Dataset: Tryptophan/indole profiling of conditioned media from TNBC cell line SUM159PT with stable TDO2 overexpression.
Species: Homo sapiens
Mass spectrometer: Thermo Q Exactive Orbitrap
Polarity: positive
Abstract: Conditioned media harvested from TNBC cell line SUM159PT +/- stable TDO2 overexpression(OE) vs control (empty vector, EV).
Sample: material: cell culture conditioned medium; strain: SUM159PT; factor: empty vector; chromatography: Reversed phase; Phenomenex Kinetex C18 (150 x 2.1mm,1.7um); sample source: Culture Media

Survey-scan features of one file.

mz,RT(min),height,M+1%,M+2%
316.891,3.78,1.7e5,-,-
103.032,3.78,1.6e5,-,-
95.060,3.78,1.5e5,-,-
74.096,3.78,1.5e5,-,-
96.972,3.78,1.2e5,-,-
105.520,3.78,1.1e5,-,-
175.492,3.78,5.6e5,-,-
237.019,3.78,5.3e5,-,-
135.992,3.78,4.7e5,-,-
443.718,3.78,4.7e5,73,-
129.536,3.78,4.2e5,-,-
100.011,3.78,4.1e5,-,-
90.005,3.78,3.5e5,-,-
99.010,3.78,3.4e5,-,-
125.038,3.78,2.7e5,-,-
131.021,3.78,2.4e5,-,-
166.486,3.78,1.9e5,-,-
230.005,3.78,1.8e5,-,-
115.527,3.78,1.6e5,-,-
96.514,3.78,1.5e5,-,-
354.931,3.78,1.5e5,-,-
221.993,3.78,1.5e5,-,-
101.509,3.78,1.1e5,-,-
317.889,3.78,1.1e5,-,-
277.859,3.78,1.0e5,-,-
89.009,3.79,5.7e5,-,-
99.012,3.79,5.7e5,-,-
114.964,3.79,5.1e5,-,-
170.961,3.79,4.3e5,-,-
119.523,3.79,3.1e5,-,-
211.987,3.79,2.9e5,-,-
431.718,3.79,2.6e5,-,-
224.988,3.79,2.6e5,-,-
202.509,3.79,2.5e5,-,-
159.969,3.79,2.3e5,-,-
152.489,3.79,2.1e5,-,-
67.996,3.79,2.0e5,-,-
285.893,3.79,2.0e5,-,-
121.023,3.79,1.7e5,-,-
147.993,3.79,1.1e5,-,-
275.938,3.79,9.8e4,-,-
133.063,3.79,8.4e4,-,-
192.022,3.79,4.3e5,-,-
72.937,3.79,4.0e5,-,-
96.011,3.79,1.3e5,-,-
132.055,3.79,1.1e5,-,-
125.956,3.79,9.4e4,-,-
164.987,3.79,9.0e4,-,-
244.997,3.80,1.5e5,-,-
299.912,3.80,1.3e5,-,-
156.994,3.81,2.5e5,-,-
117.024,3.81,2.3e5,-,-
109.026,3.81,1.6e5,-,-
142.962,3.81,1.4e5,-,-
69.495,3.81,1.3e5,-,-
241.001,3.81,5.9e5,-,-
102.128,3.81,4.9e5,-,-
243.002,3.81,4.0e5,-,-
102.509,3.81,3.9e5,-,-
131.929,3.81,3.0e5,-,-
203.971,3.81,2.9e5,-,-
92.503,3.81,2.7e5,-,-
91.008,3.81,2.3e5,-,-
173.960,3.81,2.1e5,-,-
131.023,3.81,1.8e5,-,-
112.023,3.81,1.8e5,-,-
171.959,3.81,1.5e5,-,-
109.019,3.81,1.3e5,-,-
310.855,3.81,1.0e5,-,-
101.071,3.82,4.2e5,-,-
308.857,3.82,2.0e5,-,-
184.003,3.82,1.3e5,-,-
178.949,3.82,1.1e5,-,-
102.066,3.82,9.7e4,-,-
92.037,3.82,8.9e4,-,-
90.510,3.82,7.7e4,-,-
110.010,3.82,2.9e5,-,-
124.087,3.82,2.6e5,-,-
111.023,3.83,4.0e5,-,-
193.504,3.83,3.5e5,-,-
166.004,3.83,3.0e5,-,-
125.964,3.83,2.2e5,-,-
154.967,3.83,2.0e5,-,-
113.959,3.83,1.9e5,-,-
247.943,3.83,1.6e5,-,-
219.975,3.83,1.6e5,-,-
173.956,3.83,1.5e5,-,-
112.013,3.83,1.5e5,-,-
85.084,3.83,1.3e5,-,-
225.029,3.83,1.3e5,-,-
159.989,3.83,1.3e5,-,-
154.485,3.83,1.3e5,-,-
133.097,3.83,1.1e5,-,-
142.959,3.83,9.9e4,-,-
90.504,3.83,8.6e4,-,-
82.065,3.83,8.2e4,-,-
110.008,3.83,3.7e5,-,-
72.937,3.83,3.3e5,-,-
234.956,3.83,2.1e5,-,-
98.016,3.83,1.4e5,-,-
